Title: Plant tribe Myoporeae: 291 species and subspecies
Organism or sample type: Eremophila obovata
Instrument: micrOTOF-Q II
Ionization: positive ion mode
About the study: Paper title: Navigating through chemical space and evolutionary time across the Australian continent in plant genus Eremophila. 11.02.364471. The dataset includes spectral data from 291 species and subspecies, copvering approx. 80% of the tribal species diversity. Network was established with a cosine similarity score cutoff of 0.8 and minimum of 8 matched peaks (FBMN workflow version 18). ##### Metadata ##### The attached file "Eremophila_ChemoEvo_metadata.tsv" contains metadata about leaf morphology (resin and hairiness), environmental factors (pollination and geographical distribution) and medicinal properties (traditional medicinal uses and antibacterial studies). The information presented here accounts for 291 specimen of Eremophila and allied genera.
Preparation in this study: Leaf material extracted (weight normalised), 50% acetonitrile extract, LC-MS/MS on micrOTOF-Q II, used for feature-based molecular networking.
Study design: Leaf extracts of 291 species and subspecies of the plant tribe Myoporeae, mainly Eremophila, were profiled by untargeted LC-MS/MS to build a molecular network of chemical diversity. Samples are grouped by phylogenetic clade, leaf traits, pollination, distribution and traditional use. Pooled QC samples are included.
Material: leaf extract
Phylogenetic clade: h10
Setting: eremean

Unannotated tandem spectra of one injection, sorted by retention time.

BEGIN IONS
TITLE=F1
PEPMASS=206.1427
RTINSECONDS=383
148.076 52
149.082 25
150.088 7
162.091 95
163.098 100
164.106 14
165.109 3
190.122 8
END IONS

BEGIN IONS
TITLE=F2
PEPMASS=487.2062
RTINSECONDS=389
121.100 14
149.096 100
150.099 16
167.104 14
207.060 5
277.183 5
293.133 6
311.127 7
312.140 6
END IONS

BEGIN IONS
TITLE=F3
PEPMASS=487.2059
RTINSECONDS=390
93.068 4
121.099 4
149.096 100
150.096 10
156.086 3
167.104 16
173.128 3
201.056 3
293.138 9
311.143 6
436.196 3
469.217 4
END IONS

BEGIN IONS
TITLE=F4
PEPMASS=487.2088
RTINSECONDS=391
149.097 100
150.102 10
167.108 6
251.167 4
293.135 9
294.139 4
311.148 11
END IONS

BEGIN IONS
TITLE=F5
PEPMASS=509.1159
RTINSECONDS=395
85.028 14
97.026 4
127.039 4
149.095 5
167.105 6
347.074 100
348.078 19
END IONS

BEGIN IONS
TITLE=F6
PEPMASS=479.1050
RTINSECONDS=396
85.027 13
97.028 4
127.038 4
145.050 4
317.067 100
318.071 15
319.073 4
END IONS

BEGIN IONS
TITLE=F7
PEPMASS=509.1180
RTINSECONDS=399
85.027 10
347.078 100
348.078 20
349.082 3
END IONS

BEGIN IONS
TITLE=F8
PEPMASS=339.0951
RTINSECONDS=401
69.042 5
97.032 8
117.035 5
145.027 41
177.054 100
178.057 15
179.046 4
263.198 4
279.107 4
321.083 5
END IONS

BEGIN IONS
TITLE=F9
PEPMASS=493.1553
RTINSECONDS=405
69.030 5
111.076 5
121.101 9
128.046 6
149.094 34
150.097 5
167.108 7
177.055 100
177.141 5
178.060 5
195.073 10
201.122 5
227.160 6
293.139 6
311.144 8
317.063 4
321.102 5
329.156 5
339.104 35
340.114 7
340.171 7
END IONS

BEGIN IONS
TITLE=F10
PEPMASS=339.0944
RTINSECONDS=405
97.030 5
117.042 4
145.028 22
177.054 100
178.056 14
195.061 3
209.120 3
END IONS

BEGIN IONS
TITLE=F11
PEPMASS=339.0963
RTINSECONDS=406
97.029 7
117.031 4
145.027 24
146.026 5
149.063 4
177.053 100
178.058 12
179.080 5
END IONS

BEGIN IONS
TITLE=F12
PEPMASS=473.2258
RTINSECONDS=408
79.060 6
81.069 5
93.082 4
97.111 5
109.027 6
111.044 5
113.059 5
121.101 5
123.117 5
127.039 6
149.095 100
150.096 14
167.107 47
168.110 11
291.143 5
293.139 17
311.148 31
312.159 6
313.146 5
329.156 10
329.195 10
330.204 4
END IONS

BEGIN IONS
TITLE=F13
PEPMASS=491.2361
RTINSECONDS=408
81.071 9
93.069 13
97.041 8
101.061 9
121.084 7
127.036 11
127.072 6
139.110 15
145.086 9
149.096 100
150.097 13
163.067 6
167.107 54
177.055 18
181.083 6
293.138 14
311.149 58
312.149 12
329.159 37
330.171 9
331.096 9
339.108 10
END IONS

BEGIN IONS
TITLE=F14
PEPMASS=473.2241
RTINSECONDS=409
81.067 10
93.085 5
99.042 4
111.043 7
121.105 8
145.051 4
145.083 4
149.096 100
150.093 9
167.106 31
168.112 7
208.132 4
293.139 9
311.147 31
312.143 10
312.276 4
329.169 6
380.767 4
471.246 4
END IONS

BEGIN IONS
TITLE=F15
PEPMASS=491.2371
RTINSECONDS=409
81.068 7
95.048 5
101.058 10
121.098 14
127.037 11
127.077 5
149.096 100
150.101 16
163.097 12
167.108 59
168.113 6
177.053 15
181.085 7
269.137 8
293.137 6
311.145 53
312.153 8
312.203 6
317.065 8
329.159 30
331.080 20
331.154 6
END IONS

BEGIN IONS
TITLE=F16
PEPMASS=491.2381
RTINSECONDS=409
81.069 6
101.063 13
121.101 14
127.038 8
139.111 11
149.096 100
150.100 7
163.072 7
163.117 9
167.107 72
168.110 9
177.053 14
178.069 6
181.084 7
209.156 8
251.125 6
293.137 10
294.153 6
311.150 55
312.148 8
329.158 31
331.085 18
END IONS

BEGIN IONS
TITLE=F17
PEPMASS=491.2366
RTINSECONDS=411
81.068 20
101.057 8
105.097 5
113.058 5
121.099 12
127.037 5
139.110 7
145.085 11
149.096 100
150.101 8
167.106 54
168.110 4
177.055 7
279.163 5
293.153 6
309.123 7
311.150 38
312.161 12
329.161 34
330.158 7
331.078 50
332.084 7
END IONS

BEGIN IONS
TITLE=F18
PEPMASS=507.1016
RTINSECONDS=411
81.065 10
85.029 7
97.032 7
101.057 6
121.102 7
129.073 8
147.048 6
149.095 45
163.100 11
167.106 28
177.056 8
207.069 5
227.087 6
293.132 7
311.148 36
312.150 12
329.161 26
330.168 5
331.082 100
332.081 18
332.131 8
507.095 7
END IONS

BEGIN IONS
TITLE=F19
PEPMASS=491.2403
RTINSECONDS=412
81.069 17
85.027 9
95.087 8
111.045 7
121.101 13
137.057 6
139.112 9
145.047 7
145.085 14
149.097 100
150.099 21
163.092 9
167.107 56
168.107 13
177.054 11
293.134 7
311.151 37
329.159 36
331.084 66
331.171 9
332.084 6
372.179 6
END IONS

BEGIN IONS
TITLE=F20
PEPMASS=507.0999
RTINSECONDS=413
87.047 5
101.060 9
121.097 5
149.095 25
150.094 13
163.099 12
167.108 22
168.112 5
177.078 5
183.091 5
311.152 17
329.151 14
329.197 9
331.082 100
332.081 12
333.078 5
343.184 6
347.081 7
473.269 5
END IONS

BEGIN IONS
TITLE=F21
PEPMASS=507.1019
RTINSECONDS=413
147.036 6
149.094 25
163.050 4
163.092 7
167.102 11
207.073 7
311.150 17
313.235 4
329.159 10
331.079 100
332.087 20
333.120 5
347.077 4
END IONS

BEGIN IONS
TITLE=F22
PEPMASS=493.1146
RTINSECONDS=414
81.070 8
121.100 9
127.041 5
147.072 5
149.094 30
150.101 4
167.105 15
168.111 5
178.073 5
255.128 6
309.131 4
311.153 10
311.195 5
317.068 9
318.081 5
327.133 4
329.158 10
331.082 100
332.085 12
399.065 5
END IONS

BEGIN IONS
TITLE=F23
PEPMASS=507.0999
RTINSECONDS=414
97.033 6
149.099 22
163.095 6
167.099 25
311.140 16
312.168 6
329.160 7
331.082 100
332.080 25
347.084 7
END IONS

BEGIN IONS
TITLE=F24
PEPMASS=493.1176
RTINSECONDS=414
109.030 6
121.060 5
149.102 20
165.096 5
167.112 12
185.124 5
309.136 9
311.153 9
317.073 9
327.163 8
329.156 7
331.023 6
331.083 100
332.085 16
END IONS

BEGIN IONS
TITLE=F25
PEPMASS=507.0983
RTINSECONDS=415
81.068 7
101.084 4
135.097 5
145.090 5
149.095 11
150.092 5
151.048 4
167.112 9
197.089 6
203.026 4
269.115 5
292.196 5
295.124 4
311.147 11
329.158 4
331.081 100
332.083 19
347.070 5
481.013 4
END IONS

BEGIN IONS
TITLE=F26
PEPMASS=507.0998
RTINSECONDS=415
121.097 10
137.085 7
149.097 31
163.029 7
167.103 16
177.046 7
207.062 8
309.087 6
311.154 15
312.140 5
331.083 100
332.084 19
347.071 6
392.291 8
507.102 14
END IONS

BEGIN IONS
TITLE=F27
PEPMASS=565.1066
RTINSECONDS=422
69.039 5
81.033 5
85.029 12
87.007 6
97.032 5
127.039 17
145.049 10
150.092 5
159.033 12
177.052 7
181.104 4
236.114 5
317.066 100
318.077 18
END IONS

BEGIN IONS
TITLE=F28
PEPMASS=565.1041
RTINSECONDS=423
69.032 4
73.033 3
85.028 8
97.035 4
105.017 7
109.028 7
127.039 23
145.052 7
159.027 7
231.045 11
231.113 4
234.074 3
317.065 100
318.067 30
END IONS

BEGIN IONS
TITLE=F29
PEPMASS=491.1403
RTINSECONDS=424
97.027 11
127.034 5
149.097 17
153.053 11
160.067 4
165.089 8
177.052 100
178.062 8
191.146 5
195.065 5
225.158 4
339.103 14
371.200 4
END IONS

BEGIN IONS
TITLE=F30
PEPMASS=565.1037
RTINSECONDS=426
85.029 10
97.030 3
105.017 4
109.027 8
127.039 13
145.052 7
159.029 5
231.048 6
317.065 100
318.068 17
END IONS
